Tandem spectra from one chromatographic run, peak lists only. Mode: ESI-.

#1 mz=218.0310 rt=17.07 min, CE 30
0-5%:
86.0087 88.0075 131.0123 143.0348 171.0303 174.0439 175.0391 178.9927 200.0200 201.0159
5-20%:
87.0052 144.0315 145.0286 173.0225
20-100%:
172.0275 218.0311

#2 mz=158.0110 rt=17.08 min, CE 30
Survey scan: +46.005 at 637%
0-5%:
61.9955 71.9067 75.0037 86.9921 92.9938 95.0096 102.0232 105.0158 113.0019 134.9864 149.0220
5-20%:
102.9871 114.9878 129.0199
20-100%:
130.0154 131.0124 158.0110

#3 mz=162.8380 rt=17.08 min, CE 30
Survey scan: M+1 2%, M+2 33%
0-5%:
53.0190 61.0087 71.0503 72.9656 87.0052 92.9938 116.9982 130.0153 131.0123 144.0314
5-20%:
89.0034 142.9911
20-100%:
118.9906 162.8380

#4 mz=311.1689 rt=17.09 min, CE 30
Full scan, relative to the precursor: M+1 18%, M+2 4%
0-5%:
183.0097
20-100%:
311.1696

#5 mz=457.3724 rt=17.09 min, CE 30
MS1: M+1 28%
0-5%:
63.0557 206.8153 236.1238 270.2071 292.7129 311.1696 331.9386 332.2716 376.9879
5-20%:
295.2480 313.2578 367.3058 386.3149
20-100%:
331.2683 385.3159 457.3708

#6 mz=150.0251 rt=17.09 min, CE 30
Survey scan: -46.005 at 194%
5-20%:
122.8674
20-100%:
104.0195 105.0159 130.0165 131.0121

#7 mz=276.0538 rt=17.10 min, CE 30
0-5%:
143.0351 218.0310 234.1844 243.0308 244.0293 245.0230 257.0457 259.0379
5-20%:
129.0197 192.9894 231.0511 233.0427 258.0451 276.0544
20-100%:
130.0167 131.0123 144.0314 145.0284 232.0474

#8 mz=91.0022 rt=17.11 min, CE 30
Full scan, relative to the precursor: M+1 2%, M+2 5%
20-100%:
70.7457

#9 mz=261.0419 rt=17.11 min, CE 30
0-5%:
216.0356 219.0271 242.0347
5-20%:
217.0330 243.0310 244.0258 261.0397
20-100%:
129.0198 130.0166 131.0123 218.0311

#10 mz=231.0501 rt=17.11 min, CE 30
0-5%:
71.9784 76.0761 85.0125 94.9341 99.9243 100.0248 101.0209 115.9194 116.9274 143.9511 144.9225 182.9879 185.8743 187.8708 190.9915 199.0250 200.0194 210.9993 214.0347
5-20%:
86.0086 87.0051
20-100%:
231.0515

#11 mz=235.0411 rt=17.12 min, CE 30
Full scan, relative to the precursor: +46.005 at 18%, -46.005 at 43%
0-5%:
130.0153
5-20%:
89.0034 102.0038 104.0186 131.0123 145.0285 150.9999 158.0108 159.0084 166.9917 170.9857 173.0270 174.0243 191.0141 194.9863 216.0386
20-100%:
102.9998 188.0390 189.0364 214.9941 217.0335 218.0315

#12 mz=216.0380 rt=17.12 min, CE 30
0-5%:
61.0435 72.9638 85.0125 87.0052 93.8658 113.0031 115.9667 130.0167 143.0348 152.9959 170.0354 176.9971 198.0274
5-20%:
86.0086 199.0224
20-100%:
171.0304 216.0385

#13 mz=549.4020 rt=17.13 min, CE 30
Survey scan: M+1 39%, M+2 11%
20-100%:
70.6498 94.6182 143.3436 354.6494 503.4035 505.3482

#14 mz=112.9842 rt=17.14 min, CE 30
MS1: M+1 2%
0-5%:
60.5512 64.2419 65.7073 71.2832 84.7884 97.7217 112.9837
20-100%:
68.9944

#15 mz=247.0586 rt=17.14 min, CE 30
0-5%:
115.0190 117.0162 199.0011
5-20%:
87.0052 101.0209 102.0036 102.9998 130.0153 130.9910 176.9971 184.0017 206.9875 217.0359 218.0314 219.0275 220.0296 226.9951
20-100%:
173.0270 174.0221 201.0217 202.0172 247.0583

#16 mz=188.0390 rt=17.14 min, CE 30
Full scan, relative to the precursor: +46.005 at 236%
5-20%:
57.9968 58.9931 99.9243 115.9182 116.9274 120.9902 123.0044 142.8808 169.0075
20-100%:
100.9519 141.8673 144.9424

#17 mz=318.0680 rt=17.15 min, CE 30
5-20%:
72.0921 80.9640 130.0167 145.0285 173.0270 194.9863 214.9943 216.9905 258.0454 277.0496 289.0287
20-100%:
131.0126 174.0224 175.0194 188.0398 189.0365 276.0507 287.0396 288.0345 301.0539 302.0501 303.0488

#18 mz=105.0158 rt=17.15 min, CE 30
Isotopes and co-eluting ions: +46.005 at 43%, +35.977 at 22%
20-100%:
65.7755 67.4077 68.9334 90.0357

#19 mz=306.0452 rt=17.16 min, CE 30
0-5%:
154.9915 218.0311 219.0269 220.9830 261.0397 264.9924
5-20%:
130.0153 145.0285 173.0272 234.1844 243.0308 244.0255 245.0231 263.0352 266.9871
20-100%:
131.0123 174.0241 175.0191 262.0386 287.0395 288.0337 289.0329

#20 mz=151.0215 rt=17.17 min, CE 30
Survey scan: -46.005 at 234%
0-5%:
50.0354 78.9847
5-20%:
104.0196 130.0167
20-100%:
105.0157 131.0121

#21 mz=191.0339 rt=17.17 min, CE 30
0-5%:
87.9238 103.9190 105.0158 111.0075 127.0168 129.0199 130.0165 142.9910 147.9391 160.8403 170.9857
5-20%:
58.9932
20-100%:
102.9472 146.9372

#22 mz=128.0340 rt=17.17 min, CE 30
20-100%:
51.2359 71.4651 76.4469 103.0722 128.0344

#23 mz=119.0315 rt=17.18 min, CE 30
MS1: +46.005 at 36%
20-100%:
51.4649 68.8271 70.3903 72.3319 77.3100 82.7088 83.0279

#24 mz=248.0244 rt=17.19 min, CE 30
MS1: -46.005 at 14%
0-5%:
130.0167 157.0077 226.9918 231.0482
5-20%:
89.0034 102.0036 103.0007 112.9848 117.0162 173.0266 184.0017 201.0212 217.0329 218.0308 219.0256 220.0294 221.0265 228.9901
20-100%:
174.0241 175.0190 202.0195 203.0146

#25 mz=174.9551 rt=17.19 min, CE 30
0-5%:
71.9414 102.0721 111.0053 130.0153 130.8745
5-20%:
118.9648 154.9915 160.9757 174.9555
20-100%:
146.9593

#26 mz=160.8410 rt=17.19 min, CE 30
0-5%:
72.1014 87.0052 90.9600 99.0434 120.9890 130.0167 131.0123 158.9362
5-20%:
105.0158 116.9850 131.9835 132.9801
20-100%:
160.8403

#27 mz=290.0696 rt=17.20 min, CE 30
0-5%:
166.9917 243.0308 270.9797
5-20%:
129.0185 143.0348 158.0467 159.0445 186.9964 204.9881 207.0044 228.9901 244.0293 245.0667 247.0574 258.0415 272.0576 290.0709
20-100%:
130.0166 131.0123 144.0313 145.0283 246.0629

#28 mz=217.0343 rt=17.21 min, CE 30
0-5%:
94.9034 98.1344 99.9243 133.0091 137.1420 143.0350 152.9959 174.0417 199.0223 200.0191
5-20%:
86.0085 87.0051 144.0314 171.0304
20-100%:
172.0275 217.0329

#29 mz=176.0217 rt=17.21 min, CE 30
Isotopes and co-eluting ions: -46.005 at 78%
0-5%:
111.0053
5-20%:
62.9874 84.9360 118.9648 130.0167 131.0137 154.9915 160.9758
20-100%:
92.9946 113.0009 146.9592 176.0209

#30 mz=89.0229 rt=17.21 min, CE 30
5-20%:
56.3431
20-100%:
70.7570 89.0226

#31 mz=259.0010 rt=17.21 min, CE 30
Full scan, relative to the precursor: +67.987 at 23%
0-5%:
70.0299 72.9632 111.0053 190.9265 215.0391 219.0054
5-20%:
102.9473 131.0123 154.9913 192.9899 195.0043 212.2109 217.0350 238.9923 241.0379 242.0345
20-100%:
128.0233 129.0197 130.0165 146.9371 174.9972 216.0383

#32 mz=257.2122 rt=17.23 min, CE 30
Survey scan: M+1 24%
0-5%:
59.0125 92.9947 129.0185 134.0246 134.9745 144.9424 152.9959 170.9879 192.9899 201.1620 208.9847
5-20%:
216.9896 236.9969
20-100%:
211.2057 257.2139

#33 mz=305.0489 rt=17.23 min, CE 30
5-20%:
129.0199 130.0162 131.0120 144.0314 159.0445 181.0084 218.0311 220.9830 234.1874 243.0308 244.0293 244.9830 261.0439 262.0386 264.9924 286.0405
20-100%:
145.0283 173.0268 174.0240 175.0192 287.0389 288.0332

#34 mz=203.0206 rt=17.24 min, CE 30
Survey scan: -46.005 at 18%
0-5%:
156.0178 160.0267 182.9879
5-20%:
129.0197 130.0166
20-100%:
157.0152 158.0108

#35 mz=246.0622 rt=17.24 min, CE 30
0-5%:
86.0093 100.0248 102.0036 115.0190 130.9910 172.0296 200.0248 206.9875 216.0386 224.9972
5-20%:
87.0052 101.0209 173.0270 176.9971 180.9881 204.9881 217.0329 218.0311 219.0300 226.9918
20-100%:
201.0217 246.0631

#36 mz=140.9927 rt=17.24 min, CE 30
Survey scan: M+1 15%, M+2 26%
20-100%:
56.8129 68.0405 82.7624 86.1244

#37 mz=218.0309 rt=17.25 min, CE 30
0-5%:
86.0085 88.0075 130.0153 143.0365 171.0299 175.0391 200.0197 201.0159
5-20%:
87.0051 144.0315 145.0284
20-100%:
172.0274 173.0225 218.0311

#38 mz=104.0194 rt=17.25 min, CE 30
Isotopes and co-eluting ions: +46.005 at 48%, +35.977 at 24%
20-100%:
53.2092 57.7508 62.2136 79.1708 98.6817

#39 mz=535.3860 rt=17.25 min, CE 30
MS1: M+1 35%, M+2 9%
5-20%:
94.9789 490.3879
20-100%:
489.3800

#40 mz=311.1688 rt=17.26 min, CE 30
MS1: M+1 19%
0-5%:
183.0114 290.9868
20-100%:
311.1696

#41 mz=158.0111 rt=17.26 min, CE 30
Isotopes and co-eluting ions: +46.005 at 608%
0-5%:
50.9757 86.9929 92.9938 110.8778 113.0589 148.0262 149.0237
5-20%:
102.9869 114.9876 129.0197
20-100%:
130.0167 131.0122 158.0107

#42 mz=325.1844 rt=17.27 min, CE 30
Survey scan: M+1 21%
0-5%:
60.9694 130.1095 211.1767 213.9783 257.2139 264.9883 284.9979 304.9845
20-100%:
325.1831

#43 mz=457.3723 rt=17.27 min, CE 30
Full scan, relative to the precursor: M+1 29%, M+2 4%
0-5%:
50.0076 76.9681 128.1541 314.2590 332.2716 364.0956 396.9956
5-20%:
295.2466 313.2573 367.3053 386.3144
20-100%:
331.2687 385.3155 457.3708

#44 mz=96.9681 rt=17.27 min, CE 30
0-5%:
71.9049 79.9557
20-100%:
78.9574

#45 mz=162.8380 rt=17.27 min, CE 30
0-5%:
79.9448 83.9373 116.9982 130.0153 131.0123
5-20%:
89.0034 92.9947 118.9906 142.9910
20-100%:
162.8380

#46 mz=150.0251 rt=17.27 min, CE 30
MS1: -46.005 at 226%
5-20%:
58.9931 78.9987 92.9275
20-100%:
104.0196 105.0157 130.0164 131.0124

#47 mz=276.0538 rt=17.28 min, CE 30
0-5%:
143.0347 218.0310 219.0269 234.1878 243.0308 244.0254 245.0227 254.9865 257.0457 259.0397
5-20%:
129.0199 192.9898 231.0511 233.0426 258.0453 276.0548
20-100%:
130.0167 131.0123 144.0314 145.0284 232.0473

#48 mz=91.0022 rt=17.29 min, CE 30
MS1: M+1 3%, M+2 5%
20-100%:
70.7451

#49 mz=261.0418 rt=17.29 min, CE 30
0-5%:
216.0356 219.0267 242.0343
5-20%:
217.0329 243.0307 244.0258 261.0436
20-100%:
129.0198 130.0166 131.0123 218.0310

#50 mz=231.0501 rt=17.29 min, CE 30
0-5%:
71.9784 86.0087 87.0050 100.0248 101.0209 102.0036 115.9194 116.9274 130.9910 144.9225 182.9855 186.9315 187.8708 190.9940 200.0194 210.9993 214.0347
20-100%:
231.0515

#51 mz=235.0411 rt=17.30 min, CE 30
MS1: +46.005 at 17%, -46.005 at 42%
0-5%:
115.1080 130.0153 144.0314 166.9917
5-20%:
89.0034 103.9190 104.0196 105.0158 131.0123 145.0285 150.9999 159.0084 170.9857 174.0243 194.9863 214.9933
20-100%:
102.0038 102.9997 188.0391 189.0360 217.0330 218.0312

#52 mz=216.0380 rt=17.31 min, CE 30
0-5%:
85.0125 113.0031 130.0153 152.9959 170.0333 176.9949 197.0032 199.0250
5-20%:
86.0086 87.0052 143.0348
20-100%:
171.0303 216.0385

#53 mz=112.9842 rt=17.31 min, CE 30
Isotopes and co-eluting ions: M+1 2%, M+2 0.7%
0-5%:
50.2276 65.0375 100.5144 106.8148
5-20%:
69.6744 112.9848
20-100%:
68.9942

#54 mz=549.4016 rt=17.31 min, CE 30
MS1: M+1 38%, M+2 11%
20-100%:
116.1351 285.9495 357.2355 364.9866 503.3928 545.0768

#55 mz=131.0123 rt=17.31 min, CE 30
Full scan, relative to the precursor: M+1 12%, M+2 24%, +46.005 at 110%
20-100%:
52.9755 54.0417 54.9714 55.9786 56.0844 60.0405 64.0742 64.8840 69.9882 72.9638 83.9330 89.9774 99.8959 102.0740 107.0728 111.0996 114.0656 121.1621 122.0780 125.0150 127.1649 131.0137

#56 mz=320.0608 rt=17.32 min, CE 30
5-20%:
144.0314 145.0285 244.0257 245.0231 254.9826 258.0415 260.9957 276.0550 287.0396 289.0334 303.0488
20-100%:
130.0167 131.0123 174.0240 175.0193 188.0393 189.0361 214.9943 288.0339 301.0521 302.0495

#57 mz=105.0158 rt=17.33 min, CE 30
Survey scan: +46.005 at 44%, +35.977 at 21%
20-100%:
52.5578 63.1660 70.1078 70.2695 71.4519 71.7836 74.6397 83.9833 95.8977

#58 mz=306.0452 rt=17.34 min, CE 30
0-5%:
154.9915 218.0311 219.0269 220.9830
5-20%:
130.0168 145.0285 173.0270 216.9874 234.1843 243.0308 244.0257 245.0231 261.0397 262.0391 263.0352 266.9880
20-100%:
131.0125 174.0244 175.0194 287.0391 288.0338 289.0344

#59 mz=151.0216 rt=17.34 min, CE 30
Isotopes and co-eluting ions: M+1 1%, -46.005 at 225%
5-20%:
104.0196 130.0167
20-100%:
105.0158 131.0124

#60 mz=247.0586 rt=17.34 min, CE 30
0-5%:
112.9848 119.0103 130.0153 156.0123
5-20%:
87.0052 101.0209 102.0036 102.9998 115.0190 130.9910 176.9977 206.9875 217.0329 218.0311 219.0269 220.0296 226.9951
20-100%:
173.0273 174.0224 201.0214 202.0175 247.0583

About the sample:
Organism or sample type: Homo sapiens
Mass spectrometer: Agilent 6545 QTOF
Sample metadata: material: breast cancer cells; strain: MDA-MB-231; extract: 80% methanol; genotype: KDM2B knockdown (shKDM2B); chromatography: Reversed phase; Agilent InfityLab Poroshell 120 SB-C18 (100 x 2.1mm, 2.7um)
Project: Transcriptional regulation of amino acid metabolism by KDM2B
